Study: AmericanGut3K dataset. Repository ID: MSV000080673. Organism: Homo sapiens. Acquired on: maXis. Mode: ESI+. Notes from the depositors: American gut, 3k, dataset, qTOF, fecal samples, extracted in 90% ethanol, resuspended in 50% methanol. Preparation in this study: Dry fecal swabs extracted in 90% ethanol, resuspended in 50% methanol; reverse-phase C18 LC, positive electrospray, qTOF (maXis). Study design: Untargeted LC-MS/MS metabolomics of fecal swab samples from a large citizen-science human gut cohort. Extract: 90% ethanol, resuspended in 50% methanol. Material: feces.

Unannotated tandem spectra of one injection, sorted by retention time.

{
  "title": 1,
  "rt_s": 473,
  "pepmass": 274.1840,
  "masses": [123.0751,155.0563,170.0676,175.0625,176.0727,188.0710,218.8677,272.1931],
  "heights": [14,20,29,100,14,14,13,16]
}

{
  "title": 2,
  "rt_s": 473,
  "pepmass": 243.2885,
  "masses": [84.0805,159.0623,174.9850,185.0770,233.9001,240.9417],
  "heights": [76,84,79,82,79,100]
}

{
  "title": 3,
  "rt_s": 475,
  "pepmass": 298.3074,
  "masses": [84.0811,89.0585,123.1111,200.2038,223.0926,256.2669,257.2650,258.2824,263.1291,286.8075,296.3012,298.3061],
  "heights": [7,8,10,9,10,100,13,6,6,6,8,66]
}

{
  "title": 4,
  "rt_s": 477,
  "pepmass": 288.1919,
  "masses": [146.0598,150.1295,173.0847,175.0621,176.0671,179.1408,188.0717,189.0789,190.0699,216.0986,231.0717,269.2380,286.1772,286.2729,286.3127,288.1955],
  "heights": [6,2,2,20,3,2,8,3,3,1,2,2,18,1,8,100]
}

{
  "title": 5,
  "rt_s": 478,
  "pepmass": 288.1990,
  "masses": [85.0964,132.0826,134.0629,162.0594,169.1011,172.0730,175.0642,176.0720,186.0538,188.0718,198.0935,202.0864,217.1097,227.2037,286.1801,286.3111,288.1955],
  "heights": [2,1,2,2,2,2,20,2,2,2,2,2,2,2,3,7,100]
}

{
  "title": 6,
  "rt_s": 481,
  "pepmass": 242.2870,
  "masses": [85.0994,106.0743,141.1244,159.0622,165.0682,230.7625,231.8806,242.2843],
  "heights": [7,5,4,7,4,8,7,100]
}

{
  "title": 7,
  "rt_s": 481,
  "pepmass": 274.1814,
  "masses": [107.0825,109.0967,117.0593,130.0639,146.0609,174.0483,175.0351,175.0630,176.0659,186.0496,188.0746,189.0697,272.2052,274.1791],
  "heights": [5,6,3,5,6,6,4,27,5,8,8,4,14,100]
}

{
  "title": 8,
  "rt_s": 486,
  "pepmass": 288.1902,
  "masses": [140.0696,146.0588,172.0713,175.0618,188.0681,189.0768,202.0872,212.0599,244.1345,286.1804,286.3097],
  "heights": [11,11,7,100,15,18,16,8,9,38,32]
}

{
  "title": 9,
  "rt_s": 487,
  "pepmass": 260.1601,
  "masses": [130.0642,146.0628,147.0686,175.0633,176.0666,188.0698,189.0796,258.1502],
  "heights": [6,4,6,100,11,19,3,3]
}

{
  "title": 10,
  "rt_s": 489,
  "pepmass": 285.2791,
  "masses": [85.0956,85.1062,103.0727,107.0651,113.0566,120.0440,146.0590,162.0526,170.0563,173.0519,175.0599,186.0582,187.0511,188.0690,189.0738,199.0494,200.0716,204.1021,213.0754,214.2095,242.1658,247.2436],
  "heights": [12,17,21,17,16,18,61,16,18,18,100,72,14,25,18,13,13,17,18,13,16,17]
}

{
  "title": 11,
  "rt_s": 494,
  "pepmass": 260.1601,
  "masses": [146.0609,147.0654,175.0635,176.0666,188.0702,189.0746,258.1469],
  "heights": [14,14,100,15,14,7,4]
}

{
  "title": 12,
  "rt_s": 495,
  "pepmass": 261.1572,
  "masses": [146.0599,147.0681,175.0621,176.0662,188.0700,189.0782],
  "heights": [11,15,100,16,32,7]
}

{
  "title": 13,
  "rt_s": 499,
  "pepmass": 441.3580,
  "masses": [87.0435,143.1023,147.1200,165.1599,173.0789,181.1617,183.1734,184.1816,186.1873,199.1696,235.0666,243.1808,261.1802,270.2772,284.7958,299.7457,383.3678,423.3304,438.5069,439.2199,439.3466,439.5101],
  "heights": [10,7,9,18,7,10,100,11,11,8,7,18,11,8,7,7,7,8,31,8,7,34]
}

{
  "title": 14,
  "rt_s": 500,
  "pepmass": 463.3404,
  "masses": [109.1007,121.1028,126.0092,133.0872,134.1006,146.1093,151.1475,162.9132,163.1477,165.0935,167.1386,174.0954,207.0358,214.2509,225.2154,253.1994,256.1752,265.1800,319.9616,401.3451,419.2487,463.3367],
  "heights": [14,15,18,17,17,16,20,18,18,14,16,21,15,18,18,21,21,26,26,14,13,100]
}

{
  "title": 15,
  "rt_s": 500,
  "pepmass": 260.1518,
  "masses": [146.0599,147.0668,159.0668,174.0542,175.0630,176.0642,188.0724,189.0763],
  "heights": [13,12,4,2,100,6,21,5]
}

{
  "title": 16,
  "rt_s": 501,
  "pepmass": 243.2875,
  "masses": [126.0309,172.0757,188.0808,243.2891],
  "heights": [14,12,21,100]
}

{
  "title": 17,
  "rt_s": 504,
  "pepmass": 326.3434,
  "masses": [83.0840,86.0844,103.0797,114.0903,116.1061,120.0489,130.0712,154.9821,157.1059,167.0807,187.1506,228.2372,256.2631,263.9722,269.1259,284.2624,284.2945,285.2964,324.2337,324.3485,326.3451],
  "heights": [6,4,9,4,4,6,4,3,7,4,6,6,4,3,3,4,34,6,5,4,100]
}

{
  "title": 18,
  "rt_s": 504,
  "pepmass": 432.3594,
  "masses": [85.1044,98.9831,109.1022,119.0870,135.0808,149.0581,151.0773,152.0831,164.0852,165.0902,167.0672,177.0944,191.0738,191.1073,192.1086,194.9945,197.9733,203.1064,216.1353,228.9979,395.3662,432.3620],
  "heights": [7,14,7,7,9,7,21,10,43,13,8,6,8,100,19,9,6,7,7,8,7,46]
}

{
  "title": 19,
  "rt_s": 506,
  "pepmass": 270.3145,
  "masses": [85.1035,153.0479,159.0670,184.0732,200.0720,235.1980,270.3154],
  "heights": [17,10,18,14,11,10,100]
}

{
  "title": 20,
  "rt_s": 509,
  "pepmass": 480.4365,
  "masses": [85.0982,115.1119,130.0474,137.0588,163.0752,165.0945,178.1697,180.1006,183.0665,208.2086,210.0903,218.0887,227.1000,227.2230,381.3360,382.3322,450.4247,460.3789,464.3615,464.3989,478.3310,480.4413],
  "heights": [37,49,46,51,44,54,54,54,39,100,54,42,39,51,32,63,72,39,40,37,58,70]
}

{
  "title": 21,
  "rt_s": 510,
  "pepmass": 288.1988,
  "masses": [117.0573,119.0719,146.0607,147.0680,158.0613,160.1142,161.0440,174.0557,175.0625,176.0663,186.0502,188.0700,189.0781,202.0857,235.2482,285.0490,286.1770,286.2784,286.3152,288.1953],
  "heights": [1,1,2,2,1,1,1,1,15,2,2,5,1,1,1,1,6,1,4,100]
}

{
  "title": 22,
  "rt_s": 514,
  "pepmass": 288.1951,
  "masses": [85.0994,109.1012,113.0605,146.0607,147.0629,163.0665,166.0956,170.0612,172.0710,174.0567,175.0633,176.0664,186.0539,186.0893,188.0701,200.0681,200.1095,217.1054,270.1901,286.1828,286.3027,288.1953],
  "heights": [1,1,1,2,2,1,1,1,2,1,24,5,1,1,7,1,1,1,1,9,4,100]
}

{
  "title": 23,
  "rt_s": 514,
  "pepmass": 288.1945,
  "masses": [99.1155,118.0669,121.0991,144.0739,146.0590,147.0657,152.0547,166.1292,175.0623,176.0659,177.0691,179.0797,184.0750,184.1729,188.0710,189.0831,200.1100,202.0862,240.0518,286.1817,286.3097,288.1948],
  "heights": [1,1,1,1,2,4,1,1,29,2,1,1,1,1,8,1,1,2,1,5,5,100]
}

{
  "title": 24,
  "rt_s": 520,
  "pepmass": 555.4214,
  "masses": [81.0697,87.0412,122.1036,130.0980,138.0628,153.1265,171.1421,182.1889,203.1287,255.1727,285.0039,309.2336,311.2919,341.2681,416.7560,472.4132,552.0442,552.4510,552.5319,553.3128,553.3539,555.4276],
  "heights": [9,16,12,11,14,16,12,10,11,11,10,10,19,12,10,12,10,9,9,9,18,100]
}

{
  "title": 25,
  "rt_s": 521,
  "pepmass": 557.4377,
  "masses": [87.0535,99.0823,100.9751,129.0723,131.0703,153.1293,165.0877,192.9035,199.1722,225.1310,279.2755,283.1746,283.2614,291.2165,297.0801,311.2896,396.2946,508.4338,555.3036,555.4242,555.5053,557.4300],
  "heights": [10,8,12,8,12,23,12,8,12,7,8,10,9,7,7,15,7,8,13,100,10,14]
}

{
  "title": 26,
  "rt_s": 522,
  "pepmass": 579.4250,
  "masses": [86.0599,88.0826,97.1016,116.0694,117.0547,130.0874,139.1089,144.1041,175.1318,176.1038,191.1310,193.1170,202.1428,213.1481,277.2165,279.2088,289.2911,339.3218,559.4655,576.4637,577.4974,579.4295],
  "heights": [24,10,25,17,23,13,16,25,16,14,10,14,18,13,14,16,11,10,12,13,11,100]
}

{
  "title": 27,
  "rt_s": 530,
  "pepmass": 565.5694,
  "masses": [117.0923,132.1036,139.0829,175.1312,190.9104,233.1755,281.2990,281.3455,282.2788,283.2794,298.2744,299.3070,309.3214,310.3092,311.3168,327.3316,328.3336,344.2546,540.1434,562.3631,562.5819,565.5636],
  "heights": [6,6,6,7,6,11,18,8,100,17,7,17,13,62,21,20,8,6,7,7,11,65]
}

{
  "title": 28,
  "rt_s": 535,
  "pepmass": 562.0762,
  "masses": [117.0890,137.1313,144.0743,281.2927,282.2434,282.2797,283.1243,283.2800,284.2859,286.1856,293.2288,299.3024,309.3233,310.3094,311.3191,327.3324,354.0887,529.3765,539.9338,559.3322,559.3856,560.3789],
  "heights": [12,4,2,19,3,100,3,6,3,2,3,28,8,84,9,12,2,2,2,3,9,4]
}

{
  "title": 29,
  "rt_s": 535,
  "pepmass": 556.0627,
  "masses": [81.0277,83.0864,115.0733,117.0916,124.0870,137.1081,165.0925,166.1352,175.1331,181.2010,186.1243,215.1454,233.1727,244.1797,261.1758,273.1817,282.2132,302.2144,523.3831,539.2502,552.6508,554.4265],
  "heights": [17,10,12,100,33,8,13,12,60,11,34,22,22,12,17,14,9,8,8,12,8,22]
}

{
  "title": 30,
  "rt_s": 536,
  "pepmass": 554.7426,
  "masses": [81.0318,117.0891,124.0893,157.1183,165.0939,175.1292,186.1245,198.9069,204.1529,215.1421,233.1721,243.1685,273.2013,282.2797,291.2139,313.2032,315.2114,384.7466,425.3098,536.5065,545.3873,551.6295],
  "heights": [22,100,17,14,21,24,62,11,11,12,35,13,17,11,25,14,12,13,15,11,15,19]
}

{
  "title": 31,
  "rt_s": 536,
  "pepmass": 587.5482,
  "masses": [117.0950,137.1073,141.9588,145.0997,154.1229,162.9572,208.1373,233.1424,255.1749,257.1940,259.0922,265.1143,271.8310,310.3116,315.2367,350.1880,450.3654,558.0198,568.5286,585.3860,585.4676,587.5518],
  "heights": [9,8,6,7,11,7,6,8,6,7,8,6,7,9,7,8,7,13,13,8,10,100]
}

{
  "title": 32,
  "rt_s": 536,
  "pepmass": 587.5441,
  "masses": [109.1013,117.0527,117.0896,126.0956,130.1040,131.0661,133.0855,186.1210,193.1158,221.1353,233.1771,257.1832,311.2982,335.0487,348.2634,352.2502,557.9958,562.3282,584.5608,585.4338,586.0277,587.5496],
  "heights": [6,6,10,8,5,8,6,6,5,6,5,8,8,9,5,6,9,5,10,9,15,100]
}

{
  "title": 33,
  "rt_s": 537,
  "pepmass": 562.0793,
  "masses": [81.0313,117.0880,137.1309,164.0642,165.0959,175.1334,220.1639,233.1753,281.2950,281.9301,282.2781,283.2793,299.2815,299.3093,309.3274,310.3109,311.3154,327.3379,328.3380,429.2770,559.3849,560.3737],
  "heights": [4,5,3,3,2,3,3,4,10,2,90,14,3,14,19,100,9,12,3,3,11,4]
}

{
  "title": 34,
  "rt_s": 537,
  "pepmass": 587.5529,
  "masses": [133.0852,157.1223,175.1281,177.1154,179.1223,196.1461,229.0915,233.1717,257.1942,311.2954,334.2443,352.2539,543.6960,558.0157,567.6292,568.5336,584.5678,585.4292,585.4716,585.7186,586.0485,587.5466],
  "heights": [11,7,10,8,6,6,7,8,8,7,11,8,7,9,6,6,12,15,9,11,28,100]
}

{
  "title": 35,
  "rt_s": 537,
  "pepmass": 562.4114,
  "masses": [117.0950,124.0861,175.1332,186.1304,215.1447,252.2092,279.2275,281.2950,282.2783,283.2797,299.3052,300.3075,309.3285,310.3106,311.3144,327.3329,363.6888,389.2536,515.3267,559.3807,559.4658,560.3868],
  "heights": [2,2,6,2,3,2,7,20,87,10,13,4,11,100,7,6,2,3,2,8,2,4]
}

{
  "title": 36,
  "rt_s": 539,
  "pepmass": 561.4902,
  "masses": [85.1028,117.0937,123.0793,124.0871,167.9846,175.1339,233.1742,279.2339,280.2325,281.2950,282.2792,299.3047,300.3018,309.3260,310.3114,311.3132,327.3382,515.3235,547.5576,559.3823,559.4871,561.4854],
  "heights": [4,3,3,6,2,4,4,23,4,11,93,15,3,12,100,5,9,6,7,25,2,3]
}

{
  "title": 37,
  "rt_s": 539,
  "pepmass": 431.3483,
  "masses": [85.1005,98.9837,116.9987,135.0797,136.0851,151.0746,161.0988,165.0546,165.0903,167.0658,177.0880,179.0667,191.1052,193.0873,205.7610,208.0966,217.1296,267.1699,429.2794,429.3126,429.3723,431.3541],
  "heights": [12,100,6,6,5,12,5,6,11,12,5,5,5,5,7,5,6,9,12,8,7,66]
}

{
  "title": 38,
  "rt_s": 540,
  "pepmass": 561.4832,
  "masses": [115.0756,117.0880,124.0854,125.0914,165.0916,175.1316,186.1259,244.1651,279.2339,280.2362,281.2966,282.2803,283.2789,291.2289,299.3065,309.3201,310.3102,311.3139,327.3354,515.3097,559.3809,559.5280],
  "heights": [4,7,10,5,3,3,5,5,16,3,13,82,8,4,15,14,100,5,15,4,13,5]
}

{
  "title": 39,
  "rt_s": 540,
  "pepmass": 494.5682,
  "masses": [98.9835,187.0388,188.0588,226.9827,240.8411,242.2772,267.1647,268.1731,269.2016,270.3178,435.3527,436.3676,453.3312,454.3423,477.6685,494.5673],
  "heights": [10,1,1,1,1,1,1,1,1,1,1,1,1,1,1,100]
}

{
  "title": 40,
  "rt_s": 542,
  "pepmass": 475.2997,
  "masses": [80.9733,98.9840,171.0175,185.1532,238.0843,250.9996,251.0415,252.0518,267.1607,283.2609,285.1722,307.1049,311.8854,363.1782,417.2859,419.2322,432.3492,435.3604,436.3702,459.2990,472.3328,473.2811],
  "heights": [4,100,4,7,4,5,9,4,8,4,4,6,5,8,5,9,5,18,13,4,6,11]
}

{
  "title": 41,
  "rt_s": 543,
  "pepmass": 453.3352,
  "masses": [98.9838,123.1177,187.0368,267.1660,268.1685,284.8104,286.8101,324.2830,350.0963,363.3094,435.3381,436.2605,451.3147,451.3685,453.3316],
  "heights": [22,5,44,14,4,4,4,3,4,5,4,6,8,6,100]
}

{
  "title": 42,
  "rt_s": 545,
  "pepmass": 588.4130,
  "masses": [81.0307,87.0436,117.0916,126.0005,133.0921,175.1292,186.1140,191.9058,195.1165,206.9656,255.1530,291.2475,313.2010,334.2416,352.2490,423.3330,468.0071,527.0056,558.0120,585.7222,586.0519,586.4043],
  "heights": [47,37,69,27,35,43,29,29,29,39,29,28,34,60,68,32,37,27,42,30,100,36]
}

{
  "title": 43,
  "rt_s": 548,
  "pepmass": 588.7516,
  "masses": [81.0298,111.0780,117.0889,135.0841,181.1572,184.1687,186.1251,228.8105,247.8279,284.2086,302.2071,309.3264,334.2023,352.2496,371.2388,380.2621,475.0598,477.4909,558.0166,565.4406,572.4788,586.0482],
  "heights": [39,37,88,49,54,38,74,43,37,38,38,51,35,42,46,38,43,47,47,100,45,73]
}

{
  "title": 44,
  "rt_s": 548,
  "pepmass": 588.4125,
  "masses": [117.0917,135.1010,154.1366,175.1307,233.1641,234.1888,244.1615,245.1749,247.8282,265.1630,267.1877,282.1534,311.2097,334.2381,343.0319,352.2528,366.2611,383.9293,462.4066,464.7891,558.0094,586.0490],
  "heights": [81,26,28,100,35,25,40,31,36,28,29,25,25,25,29,31,28,36,29,25,41,87]
}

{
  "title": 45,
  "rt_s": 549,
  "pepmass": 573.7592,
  "masses": [81.0304,89.0463,108.0837,117.0895,154.0947,157.0999,175.1322,186.1242,201.8143,204.1503,233.1721,254.2817,282.2751,291.2159,313.2006,389.2596,389.3531,425.3149,536.3997,554.4954,571.5287,571.7248],
  "heights": [33,11,14,100,14,19,96,30,12,18,28,14,13,24,12,14,14,19,12,13,18,12]
}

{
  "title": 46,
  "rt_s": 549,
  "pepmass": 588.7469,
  "masses": [81.0310,81.9810,87.0426,101.0999,154.1276,206.1374,215.1401,247.8318,267.1725,273.2056,310.3150,331.2386,334.2353,334.9483,352.2547,411.9973,447.2962,487.3258,531.2485,558.0208,585.9720,586.0471],
  "heights": [32,26,35,32,28,45,35,25,28,25,78,38,65,35,100,25,32,25,33,74,24,81]
}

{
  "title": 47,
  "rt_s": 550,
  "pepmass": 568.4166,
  "masses": [99.0774,117.0912,146.1131,175.1336,204.1580,233.1724,281.2995,282.2780,283.2820,284.2870,298.2784,299.3069,300.3054,309.3258,310.3089,311.3141,327.3420,328.3405,565.4744,565.5681,566.5109,566.5680],
  "heights": [4,20,4,9,3,6,10,100,13,4,4,16,3,12,66,33,21,4,4,80,3,47]
}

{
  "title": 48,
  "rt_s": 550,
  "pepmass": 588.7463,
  "masses": [87.0424,101.0953,117.0874,175.1280,182.1614,186.1211,215.1414,217.1259,247.8316,273.1866,313.1793,313.2079,352.2478,447.2980,523.8342,545.3711,548.0455,560.5646,582.7402,585.5671,586.0194,586.0535],
  "heights": [33,44,54,36,30,41,88,52,45,34,41,55,62,66,36,51,38,43,33,38,39,100]
}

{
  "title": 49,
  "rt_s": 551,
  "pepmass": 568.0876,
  "masses": [79.0649,117.0899,137.1081,175.1287,204.1499,281.2929,282.1865,282.2800,283.2831,284.2895,299.3043,300.3077,309.3277,310.3101,311.3164,327.3329,328.3381,489.3674,550.5135,565.3813,565.5678,566.5656],
  "heights": [4,23,3,9,3,21,4,100,32,3,23,6,12,99,23,17,6,4,4,4,90,31]
}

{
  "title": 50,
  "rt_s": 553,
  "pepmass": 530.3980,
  "masses": [83.0891,87.0428,124.0841,164.0842,165.0891,167.0668,205.1225,226.2551,238.2548,239.2439,256.2605,265.1067,285.8162,287.1393,327.1975,404.4320,430.3806,431.3796,508.0170,510.4955,527.4936,528.4948],
  "heights": [9,7,8,8,27,11,14,12,24,8,14,15,8,8,7,10,100,39,8,16,8,31]
}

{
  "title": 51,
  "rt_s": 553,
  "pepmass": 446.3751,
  "masses": [83.0840,89.0572,95.0892,116.0563,123.0843,149.0215,163.1151,165.0907,189.0910,203.1094,205.0751,215.1387,217.1307,313.8108,399.2395,400.2443,428.3630,429.3637,430.0873,444.2812,444.3343,446.3723],
  "heights": [35,18,21,18,22,30,20,85,23,21,21,17,24,17,41,21,64,22,20,18,20,100]
}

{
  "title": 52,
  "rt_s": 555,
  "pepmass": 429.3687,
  "masses": [97.1036,109.1023,123.1189,149.0944,163.1102,165.0924,166.0943,167.0688,177.0891,179.1108,190.0959,191.1074,191.1550,205.1247,219.1357,221.1145,233.1486,371.3015,427.2491,427.3010,427.3714,429.3702],
  "heights": [9,5,8,9,7,91,16,24,13,8,8,11,6,10,9,7,10,5,7,47,9,100]
}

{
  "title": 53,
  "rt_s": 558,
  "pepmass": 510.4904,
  "masses": [87.0395,162.9128,165.0901,196.2069,208.2068,209.2112,226.2208,227.2333,233.1694,236.2360,254.2473,264.2658,266.2833,268.2953,282.2800,283.1779,283.2724,407.0039,421.3647,492.4774,493.4866,508.5783],
  "heights": [4,4,4,6,13,4,5,5,5,6,6,14,4,3,3,4,4,4,4,19,11,100]
}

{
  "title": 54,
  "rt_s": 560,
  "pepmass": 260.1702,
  "masses": [146.0585,147.0656,159.0679,175.0626,176.0668,188.0703,189.0753],
  "heights": [19,9,4,100,11,27,8]
}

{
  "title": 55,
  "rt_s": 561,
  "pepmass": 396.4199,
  "masses": [112.1157,172.1709,185.0981,200.2014,228.2325,240.2782,306.2786,379.3055,394.2188,394.4307,396.4215],
  "heights": [6,4,5,8,7,8,6,4,4,8,100]
}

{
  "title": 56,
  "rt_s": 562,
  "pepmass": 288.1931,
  "masses": [85.1057,90.9767,134.0580,146.0546,147.0696,158.0991,159.0694,160.0805,162.0548,172.0729,175.0636,176.0695,188.0711,189.0730,230.9007,236.1132,286.1819,286.3130,288.1940],
  "heights": [3,2,1,2,4,2,1,2,4,2,17,6,6,3,2,2,10,3,100]
}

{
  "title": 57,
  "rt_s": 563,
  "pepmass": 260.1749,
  "masses": [130.0681,146.0608,147.0668,174.0528,175.0626,176.0678,188.0705,189.0800,258.1447],
  "heights": [3,17,19,4,100,12,20,5,3]
}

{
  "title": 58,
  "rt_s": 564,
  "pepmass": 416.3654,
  "masses": [80.9459,107.0499,111.1199,123.0835,138.0585,150.0630,151.0748,152.0786,163.1119,164.0827,173.0903,177.0927,187.1125,189.0500,191.1059,193.0987,196.1229,205.1237,337.2191,414.2927,414.3727,416.3653],
  "heights": [2,3,3,3,3,8,40,13,2,2,4,10,4,3,12,3,2,5,2,4,4,100]
}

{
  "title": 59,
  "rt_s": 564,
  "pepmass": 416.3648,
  "masses": [79.0501,123.0810,131.0826,135.0793,150.0689,151.0747,151.1149,152.0806,155.1104,161.0862,172.1184,175.1488,177.0929,177.1289,190.0987,190.9023,191.1050,192.1005,201.1607,205.1225,414.2956,416.3659],
  "heights": [2,5,1,2,11,53,2,9,2,2,2,1,9,2,1,2,19,2,2,5,4,100]
}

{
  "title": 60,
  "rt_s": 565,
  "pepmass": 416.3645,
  "masses": [92.0561,122.0766,123.0812,124.0887,150.0669,151.0522,151.0741,152.0818,153.1623,173.0914,175.1170,177.0922,190.1030,191.1049,192.1083,193.1057,203.7888,205.1237,233.1513,397.3221,413.4552,416.3675],
  "heights": [2,5,4,3,16,6,57,11,3,4,3,6,3,23,3,2,2,6,2,4,3,100]
}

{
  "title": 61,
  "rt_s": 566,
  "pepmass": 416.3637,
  "masses": [132.0836,133.0952,150.0676,151.0752,152.0831,159.1123,161.0527,162.9072,163.0785,173.1332,175.1120,176.0783,177.0896,191.1047,207.1373,248.8650,258.1606,296.8378,341.3050,343.1796,414.3085,416.3653],
  "heights": [3,6,20,58,8,3,3,3,6,3,3,3,6,8,3,3,3,3,4,3,3,100]
}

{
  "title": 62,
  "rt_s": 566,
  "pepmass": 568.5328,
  "masses": [75.0428,106.9522,146.1113,149.1290,157.1215,165.0894,264.2685,280.2579,281.2928,282.2803,283.2856,299.2992,309.3257,310.3137,311.3116,327.3165,438.3336,550.5172,565.2938,565.5671,566.4207,566.5615],
  "heights": [9,8,10,12,16,8,40,12,15,85,26,13,17,100,21,9,10,41,8,54,9,39]
}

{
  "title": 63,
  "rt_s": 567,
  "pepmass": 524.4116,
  "masses": [159.0690,190.9008,260.1646,261.1673,270.3172,288.1971,522.5965,524.4094],
  "heights": [2,1,17,5,1,1,100,11]
}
